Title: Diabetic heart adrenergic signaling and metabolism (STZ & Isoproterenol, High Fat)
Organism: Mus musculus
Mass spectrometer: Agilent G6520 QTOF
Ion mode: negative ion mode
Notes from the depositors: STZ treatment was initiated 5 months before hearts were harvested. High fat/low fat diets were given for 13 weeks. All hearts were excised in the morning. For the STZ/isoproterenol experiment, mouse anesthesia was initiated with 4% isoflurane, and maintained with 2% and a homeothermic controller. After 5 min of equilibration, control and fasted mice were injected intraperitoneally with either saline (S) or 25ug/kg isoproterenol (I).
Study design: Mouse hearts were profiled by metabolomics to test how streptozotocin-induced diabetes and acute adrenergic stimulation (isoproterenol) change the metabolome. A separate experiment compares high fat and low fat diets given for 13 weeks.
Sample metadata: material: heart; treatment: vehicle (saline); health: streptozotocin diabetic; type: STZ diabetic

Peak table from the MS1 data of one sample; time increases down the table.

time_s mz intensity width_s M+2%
1638 311.159 4.2e3 9 -
1639 241.210 3.3e3 9 -
1639 522.096 1.9e3 21 -
1639 303.222 1.7e3 14 -
1640 359.107 2.6e3 16 -
1640 349.194 1.0e3 9 -
1641 329.240 2.2e3 13 -
1641 461.739 1.0e3 24 -
1642 409.224 1.8e3 18 28
1642 599.303 1.8e3 11 -
1642 337.195 1.6e3 8 -
1643 485.070 2.1e3 16 -
1643 381.220 1.2e3 8 -
1643 628.310 1.2e3 16 -
1643 569.080 9.3e2 8 -
1644 543.085 4.4e3 17 35
1644 282.243 2.6e3 28 -
1644 427.127 1.9e3 14 -
1644 596.302 1.7e3 17 -
1644 425.245 1.0e3 7 -
1644 138.937 8.5e2 18 -
1645 579.061 2.7e3 17 60
1645 487.068 2.3e3 14 -
1645 461.248 2.0e3 32 -
1645 307.186 1.5e3 16 -
1645 865.560 8.9e2 12 -
1646 339.190 1.8e3 10 -
1646 938.977 1.0e3 94 -
1646 539.128 8.8e2 20 -
1647 524.268 2.1e3 13 -
1647 593.112 1.5e3 15 66
1647 463.103 1.1e3 16 -
1648 351.207 1.3e3 9 -
1648 777.272 1.0e3 13 -
1650 269.240 1.8e3 13 -
1650 321.200 1.5e3 12 -
1650 395.238 1.2e3 11 -
1650 556.310 1.1e3 11 -
1650 171.097 8.8e2 5 -
1650 699.294 8.3e2 14 -
1651 466.114 1.4e3 16 -
1651 292.882 9.3e2 25 -
1653 194.902 3.2e3 59 -
1655 557.442 9.8e2 42 -
1656 653.079 1.4e3 17 -
1657 325.020 1.2e3 19 -
1657 234.914 1.0e3 30 -
1657 655.081 8.6e2 18 -
1658 1112.957 9.9e2 58 -
1659 560.459 8.2e2 40 -
1660 293.170 1.3e3 42 -
1660 912.543 1.2e3 71 -
1661 447.255 8.1e2 18 -
1662 194.902 2.9e3 37 -
1662 559.457 1.7e3 39 -
1662 637.336 8.5e2 10 -
1663 393.230 2.2e3 19 -
1663 380.964 1.1e3 34 -
1663 749.502 1.0e3 21 -
1663 176.891 9.6e2 25 -
1663 195.804 8.1e2 56 -
1666 479.161 4.0e3 15 22
1666 247.037 1.1e3 46 -
1666 973.495 9.9e2 34 -
1666 437.259 9.2e2 29 -
1668 717.163 8.9e2 16 -
1669 833.567 1.2e3 20 -
1670 437.254 1.2e3 20 -
1671 856.489 2.7e3 79 -
1672 777.525 8.8e2 9 -
1673 241.210 1.0e3 26 -
1673 584.342 8.9e2 15 -
1673 197.801 8.8e2 59 -
1674 419.244 9.2e2 23 -
1674 171.095 8.2e2 13 -
1676 971.480 1.9e3 22 -
1677 623.333 2.5e3 24 24
1677 146.023 1.0e3 57 -
1679 802.538 8.3e2 9 -
1680 285.091 8.0e2 10 -
1681 577.120 1.6e3 22 -
1681 480.294 9.4e2 31 -
1682 775.131 2.2e3 31 -
1682 838.515 8.9e2 50 -
1682 289.054 8.7e2 15 -
1682 462.248 8.4e2 18 -
1683 925.497 2.6e3 31 25
1683 857.492 1.7e3 74 -
1683 327.223 1.1e3 34 -
1683 541.152 8.5e2 10 -
1684 774.135 2.2e3 21 -
1684 579.125 1.1e3 22 -
1685 561.473 8.9e2 54 -
1686 575.105 1.2e3 30 -
1686 369.226 8.8e2 26 -
1686 590.158 8.4e2 28 -
1688 773.133 3.0e3 34 -
1688 325.022 1.2e3 33 -
1689 248.965 1.2e3 28 -
1690 923.486 3.1e3 27 -
